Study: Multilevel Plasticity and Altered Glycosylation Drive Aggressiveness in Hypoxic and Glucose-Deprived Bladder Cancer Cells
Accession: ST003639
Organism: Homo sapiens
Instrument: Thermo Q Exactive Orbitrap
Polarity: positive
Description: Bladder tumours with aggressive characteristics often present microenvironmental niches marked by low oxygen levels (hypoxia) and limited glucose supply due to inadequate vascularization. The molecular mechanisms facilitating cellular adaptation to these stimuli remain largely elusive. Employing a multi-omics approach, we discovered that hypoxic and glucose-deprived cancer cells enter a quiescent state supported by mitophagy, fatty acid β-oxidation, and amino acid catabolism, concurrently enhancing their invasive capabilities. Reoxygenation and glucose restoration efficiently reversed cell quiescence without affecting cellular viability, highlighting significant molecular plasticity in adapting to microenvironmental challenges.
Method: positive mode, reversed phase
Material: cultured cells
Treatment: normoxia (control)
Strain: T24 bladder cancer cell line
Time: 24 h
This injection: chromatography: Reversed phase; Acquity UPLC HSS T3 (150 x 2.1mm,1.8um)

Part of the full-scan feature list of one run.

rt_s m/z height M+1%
647 163.1117 5.4e4 -
647 428.3311 5.3e4 -
649 460.3933 9.3e4 -
649 441.4281 8.6e4 -
649 470.3781 6.6e4 -
649 429.4284 5.9e4 -
649 495.4394 5.1e4 -
650 313.2734 1.1e5 -
650 441.4098 5.5e4 -
650 532.5089 5.5e4 -
651 477.4119 2.9e5 -
651 450.4090 1.7e5 -
651 420.3621 1.4e5 -
651 430.3466 9.9e4 -
651 442.3467 7.2e4 -
651 582.4930 6.6e4 -
651 463.4128 6.1e4 -
653 428.4249 1.8e5 -
653 422.3778 1.3e5 -
653 396.3622 8.9e4 -
653 708.5096 7.8e4 -
653 219.1743 7.3e4 -
653 174.1681 7.1e4 -
653 472.3936 6.7e4 -
653 404.3307 5.9e4 -
653 291.2528 5.9e4 -
653 105.9541 5.1e4 -
654 700.5703 2.1e5 49
654 111.0206 1.6e5 -
654 452.3949 1.1e5 -
654 446.3780 1.1e5 -
654 997.8758 7.2e4 -
654 400.3937 5.7e4 -
655 173.1325 2.9e5 -
655 211.1692 2.8e5 -
655 175.1481 2.7e5 -
655 163.1481 2.5e5 -
655 181.1586 2.3e5 -
655 438.4091 1.8e5 -
655 418.3465 1.1e5 -
655 424.3935 1.1e5 -
655 139.9877 1.0e5 -
655 364.3421 1.0e5 -
655 1035.8937 7.9e4 -
655 170.1539 7.2e4 -
655 156.9907 6.7e4 -
657 799.4685 2.5e5 -
657 137.0186 1.4e5 -
657 394.3461 7.9e4 -
657 995.8603 5.6e4 -
657 188.1433 5.5e4 -
658 118.1058 2.0e5 -
658 410.3778 1.1e5 -
660 349.2371 2.2e5 -
660 193.0875 1.4e5 -
661 172.1154 2.0e5 -
661 190.1260 1.1e5 -
661 487.4505 1.1e5 -
661 112.0509 6.4e4 -
661 101.0601 5.6e4 -
661 561.4116 5.3e4 -
661 597.5050 4.8e4 -
662 490.4160 1.6e5 -
662 73.7156 9.6e4 -
662 792.6027 9.4e4 71
662 511.3965 9.1e4 -
662 533.4358 8.1e4 -
662 73.8281 6.4e4 -
662 439.4129 5.5e4 -
664 467.4275 3.0e5 32
664 736.5411 2.4e5 52
664 73.7166 1.6e5 -
664 548.4500 1.3e5 -
664 685.4337 1.2e5 58
664 485.4351 9.4e4 -
664 836.5705 7.0e4 -
664 451.4128 6.6e4 -
664 563.4669 5.9e4 -
664 594.4916 5.8e4 -
664 75.6085 5.3e4 -
664 718.5718 4.9e4 -
664 172.1525 4.8e4 -
665 465.4113 1.5e5 -
665 764.5711 9.0e4 -
665 475.3954 8.3e4 -
665 121.9663 6.1e4 -
666 800.4707 8.7e4 -
666 163.1116 5.7e4 -
666 466.4685 5.4e4 -
668 98.0718 2.4e5 -
668 510.4374 1.0e5 -
668 165.1136 6.2e4 -
668 112.0183 6.1e4 -
669 136.0053 2.3e5 -
669 682.4858 1.8e5 -
669 136.0401 1.8e5 -
669 519.4401 1.4e5 -
669 812.4813 8.1e4 -
669 161.0960 6.1e4 -
669 765.5752 5.5e4 -
669 606.4929 5.5e4 -
669 118.0864 4.8e4 -
670 505.4260 7.2e4 -
670 1019.8601 6.0e4 -
672 136.0376 1.9e5 -
672 547.4522 1.4e5 -
672 514.4661 1.3e5 -
672 499.3963 1.2e5 -
672 766.5710 1.2e5 50
672 512.4522 8.4e4 -
672 572.4492 6.5e4 -
672 518.5013 6.4e4 -
672 602.4948 6.2e4 -
672 1045.8757 5.7e4 -
672 494.4954 5.6e4 -
672 720.5511 4.9e4 -
673 465.4663 1.7e5 -
673 434.3779 1.3e5 -
673 521.4368 1.1e5 -
673 559.4523 1.1e5 -
673 497.4353 9.2e4 -
673 539.4673 7.9e4 -
673 73.0655 6.3e4 -
673 557.4373 5.9e4 -
673 1022.8798 5.6e4 -
674 503.4817 2.5e5 -
674 477.4663 2.3e5 -
674 489.4662 2.0e5 38
674 523.4522 1.6e5 -
674 463.4505 8.8e4 -
674 85.0848 6.1e4 -
674 143.1259 5.9e4 -
674 463.3946 5.8e4 -
674 604.5098 5.7e4 -
674 500.4531 5.5e4 -
674 783.5691 5.4e4 -
674 547.5081 5.4e4 -
676 551.4274 3.0e5 -
676 612.1617 1.3e5 62
676 466.4143 6.8e4 -
676 204.1020 5.1e4 -
676 170.1732 5.0e4 -
677 455.4268 1.4e5 -
677 408.3620 1.3e5 -
677 502.4404 7.1e4 -
677 605.4728 6.1e4 -
677 561.5229 5.9e4 -
677 718.5723 5.6e4 -
677 105.0703 5.2e4 -
678 480.4313 2.9e5 -
678 535.4521 1.6e5 -
678 136.0330 1.2e5 -
678 475.4507 9.5e4 -
678 592.5093 7.1e4 -
678 161.1072 6.7e4 -
678 580.4606 6.1e4 -
678 398.3779 5.6e4 -
680 583.4888 1.1e5 -
680 245.1359 9.1e4 -
680 441.4100 6.2e4 -
680 167.1066 5.9e4 -
680 126.0915 5.4e4 -
680 111.0669 4.9e4 -
681 537.4119 2.1e5 -
681 1007.8609 6.5e4 -
681 150.0912 5.6e4 -
683 136.0306 2.3e5 -
683 595.4881 1.1e5 -
683 1011.8925 7.3e4 -
683 507.5113 4.9e4 -
684 509.4362 1.1e5 -
684 688.1985 5.5e4 -
685 478.4691 8.1e4 -
685 163.1328 5.3e4 -
687 507.4416 9.2e4 -
688 456.3625 6.3e4 -
688 567.4983 5.5e4 -
688 491.4433 5.3e4 -
688 534.4369 4.8e4 -
689 502.4158 1.9e5 -
689 1021.8764 8.5e4 -
689 445.3600 6.6e4 -
689 143.1065 5.1e4 -
689 783.5690 5.1e4 -
689 509.3810 5.1e4 -
691 772.5821 1.2e5 -
691 551.4839 9.6e4 -
691 561.4114 6.8e4 -
692 594.4919 6.5e4 -
693 526.4153 1.3e5 -
693 909.2349 7.6e4 -
693 596.5088 5.6e4 -
693 597.5044 5.4e4 -
693 161.0961 5.2e4 -
695 552.4313 1.3e5 -
695 429.3726 1.0e5 -
695 618.5630 5.8e4 -
695 73.0655 5.2e4 -
695 557.4378 5.1e4 -
695 577.4829 4.6e4 -
